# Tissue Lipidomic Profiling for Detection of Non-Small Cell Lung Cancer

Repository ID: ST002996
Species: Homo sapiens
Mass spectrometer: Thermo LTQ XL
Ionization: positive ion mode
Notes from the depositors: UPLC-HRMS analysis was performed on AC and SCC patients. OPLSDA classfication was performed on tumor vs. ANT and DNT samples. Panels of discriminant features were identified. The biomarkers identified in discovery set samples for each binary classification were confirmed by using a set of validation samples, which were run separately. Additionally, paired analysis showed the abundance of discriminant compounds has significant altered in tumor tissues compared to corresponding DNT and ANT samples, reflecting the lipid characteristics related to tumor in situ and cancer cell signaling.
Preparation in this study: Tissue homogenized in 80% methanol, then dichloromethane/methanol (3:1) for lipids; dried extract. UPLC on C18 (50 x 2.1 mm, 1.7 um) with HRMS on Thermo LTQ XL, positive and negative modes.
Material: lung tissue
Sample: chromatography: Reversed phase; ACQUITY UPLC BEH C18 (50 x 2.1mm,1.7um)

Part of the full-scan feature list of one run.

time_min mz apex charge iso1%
12.41 899.6678 4.7e5 - -
12.41 163.0977 4.3e5 - -
12.43 855.6950 3.1e6 1 70
12.43 686.5053 8.6e5 - -
12.43 284.3309 7.9e5 - -
12.43 775.6020 6.9e5 - -
12.43 739.6270 6.2e5 - -
12.43 312.3621 4.8e5 - -
12.46 339.2891 5.0e6 - -
12.46 890.6620 1.1e6 - -
12.46 275.2579 9.0e5 - -
12.46 172.2058 8.8e5 - -
12.46 828.6423 7.5e5 - -
12.46 843.5926 4.5e5 - -
12.48 102.0917 4.4e6 - -
12.48 726.5392 2.1e6 - -
12.48 681.4830 1.9e6 - -
12.48 553.5745 1.1e6 - -
12.48 842.6524 7.7e5 - -
12.48 118.0653 7.0e5 - -
12.50 618.5144 5.3e6 - -
12.50 682.6337 2.4e6 1 54
12.50 598.5755 4.4e5 - -
12.52 274.2737 1.6e6 - -
12.52 893.6803 7.0e5 - -
12.52 988.7272 7.0e5 - -
12.52 428.3370 6.0e5 - -
12.52 540.5349 5.6e5 - -
12.52 116.1436 5.4e5 - -
12.52 826.5724 5.3e5 - -
12.52 183.6395 4.0e5 - -
12.54 118.0864 1.3e6 - -
12.54 569.5687 5.3e5 - -
12.54 304.2994 4.7e5 - -
12.54 574.5546 4.3e5 - -
12.54 836.5440 4.2e5 - -
12.56 808.6134 2.3e6 - -
12.56 282.2789 1.8e6 - -
12.56 454.2924 8.2e5 - -
12.56 905.5930 5.8e5 - -
12.56 356.3522 5.2e5 - -
12.58 270.3152 1.2e6 - -
12.58 847.6885 1.1e6 - -
12.58 563.5393 8.6e5 - -
12.58 850.6309 8.3e5 - -
12.58 130.1590 7.7e5 - -
12.58 552.5059 7.5e5 - -
12.58 226.1800 7.1e5 - -
12.58 136.0215 5.6e5 - -
12.58 610.1835 5.3e5 - -
12.58 668.6524 5.0e5 - -
12.58 126.0853 4.9e5 - -
12.58 126.1970 4.0e5 - -
12.58 298.2739 4.0e5 - -
12.62 757.5534 1.7e6 - -
12.62 442.3998 1.6e6 - -
12.62 502.2925 1.3e6 - -
12.62 167.0126 1.0e6 - -
12.62 656.6184 9.8e5 - -
12.62 764.5442 7.8e5 - -
12.62 280.2632 6.6e5 - -
12.62 560.5012 5.9e5 - -
12.62 652.6231 4.4e5 - -
12.64 385.3503 3.1e6 - -
12.64 648.6284 1.3e6 - -
12.64 453.3247 1.3e6 - -
12.64 1156.7676 1.2e6 1 56
12.64 657.6215 7.4e5 - -
12.64 186.0436 6.5e5 - -
12.64 383.3307 6.3e5 - -
12.64 209.0807 5.4e5 - -
12.64 484.2821 4.7e5 - -
12.64 762.5298 4.7e5 - -
12.66 228.1957 1.7e6 - -
12.66 774.5973 1.3e6 - -
12.66 144.1018 1.1e6 - -
12.66 481.3118 1.0e6 - -
12.66 392.2918 9.7e5 - -
12.66 666.6388 9.6e5 - -
12.66 682.4858 5.7e5 - -
12.66 104.0710 4.6e5 - -
12.68 578.5865 4.7e6 1 51
12.68 391.2839 9.0e5 - -
12.68 354.3364 6.7e5 - -
12.68 162.1123 5.9e5 - -
12.68 690.2452 5.3e5 - -
12.68 576.5712 4.5e5 - -
12.70 406.3289 5.1e6 1 31
12.70 828.6935 4.4e6 - -
12.70 462.2975 1.7e6 - -
12.70 102.1281 1.5e6 - -
12.70 1116.7757 1.4e6 1 89
12.70 809.5848 1.0e6 - -
12.70 119.1068 7.1e5 - -
12.70 146.9802 5.4e5 - -
12.72 103.1121 4.6e6 - -
12.72 365.1052 2.6e6 - -
12.72 764.6391 1.7e6 1 62
12.72 296.2582 9.4e5 - -
12.72 849.6575 8.6e5 - -
12.72 415.2112 8.4e5 - -
12.72 845.7102 7.7e5 - -
12.72 875.7185 7.0e5 - -
12.72 310.3103 6.6e5 - -
12.72 428.3374 4.1e5 - -
12.74 480.3080 3.6e6 - -
12.74 802.6860 3.2e6 - -
12.74 144.9820 1.1e6 - -
12.74 124.0870 1.1e6 - -
12.74 182.6410 5.9e5 - -
12.74 343.2952 5.8e5 - -
12.74 362.3257 4.6e5 - -
12.74 256.2632 4.3e5 - -
12.77 589.5550 3.5e6 1 51
12.77 799.6034 2.5e6 - -
12.77 369.3515 8.7e5 - -
12.77 667.6418 6.7e5 - -
12.77 328.3210 6.4e5 - -
12.77 783.6431 5.4e5 - -
12.77 463.3015 4.7e5 - -
12.79 603.5337 4.2e6 - -
12.79 730.6418 1.3e6 - -
12.79 721.5062 1.2e6 - -
12.79 599.5028 6.8e5 - -
12.79 866.5872 6.0e5 - -
12.79 685.2022 5.7e5 - -
12.79 872.6270 5.0e5 - -
12.81 621.5447 1.1e6 - -
12.81 123.1949 4.1e5 - -
12.83 849.7047 3.6e6 1 44
12.83 775.6680 1.5e6 1 79
12.83 1090.7606 9.9e5 - -
12.83 792.6693 7.9e5 - -
12.85 832.6202 5.9e6 1 55
12.85 659.5004 5.2e6 1 46
12.85 824.6140 4.5e6 - -
12.85 337.2733 2.7e6 1 26
12.85 604.5379 2.0e6 - -
12.85 422.3028 1.0e6 - -
12.87 1109.7738 5.2e6 1 41
12.93 261.2422 8.6e5 - -
12.95 851.6376 3.8e6 1 58
12.95 731.6027 1.7e6 - -
12.98 814.7193 7.7e6 - -
12.98 814.7510 6.9e6 1 25
12.98 813.8087 3.4e6 - -
12.98 203.6689 2.5e6 - -
12.98 814.3348 2.4e6 - -
12.98 871.7374 1.7e6 1 83
12.98 858.6181 1.6e6 - -
13.00 814.7905 3.0e6 - -
13.02 706.5686 5.8e6 1 37
13.02 832.6571 1.0e6 2 91
13.04 203.5457 8.1e5 - -
13.08 203.4181 6.0e6 - -
13.08 813.0533 3.4e6 1 52
13.10 818.6986 2.1e6 - -
13.12 813.7864 6.7e6 - -
13.12 813.9457 1.7e6 - -
13.12 815.3367 1.6e6 - -
13.12 426.3187 1.5e6 - -
13.12 813.4696 8.8e5 - -
13.14 832.6083 3.3e6 - -
13.14 813.5588 2.9e6 - -
13.16 226.1200 1.4e6 - -
13.16 813.5139 1.3e6 - -
13.18 813.5813 4.4e6 - -
13.18 814.2999 2.3e6 - -
13.23 124.9999 6.3e6 - -
13.25 576.5709 7.0e6 1 45
13.25 733.5914 5.1e6 1 20
13.25 787.5710 2.1e6 - -
13.27 197.1651 1.5e6 - -
13.29 972.7329 6.7e6 1 68
13.29 787.0570 1.9e6 2 75
13.29 893.6817 1.7e6 - -
13.29 822.6335 9.1e5 - -
13.31 819.6913 3.2e6 1 61
13.33 196.9142 3.2e6 - -
13.33 866.6638 2.9e6 - -
13.33 815.3136 1.5e6 - -
13.33 200.1286 5.9e5 - -
13.35 946.7192 3.4e6 1 60
13.35 892.6762 2.7e6 - -
13.35 845.7111 2.0e6 - -
13.35 274.0918 1.1e6 - -
13.38 758.5982 2.2e6 1 53
13.38 788.7031 2.2e6 - -
13.38 813.5384 1.7e6 - -
13.38 918.6933 1.5e6 - -
13.38 825.6835 1.3e6 - -
13.40 794.6860 1.3e6 - -
13.40 657.2330 1.2e6 - -
13.40 762.6342 1.0e6 - -
13.40 650.6441 1.0e6 - -
13.42 736.5742 5.3e6 - -
13.42 809.6511 5.1e6 - -
13.42 771.6385 3.7e6 - -
13.42 773.6542 3.5e6 - -
13.42 806.6039 3.2e6 - -
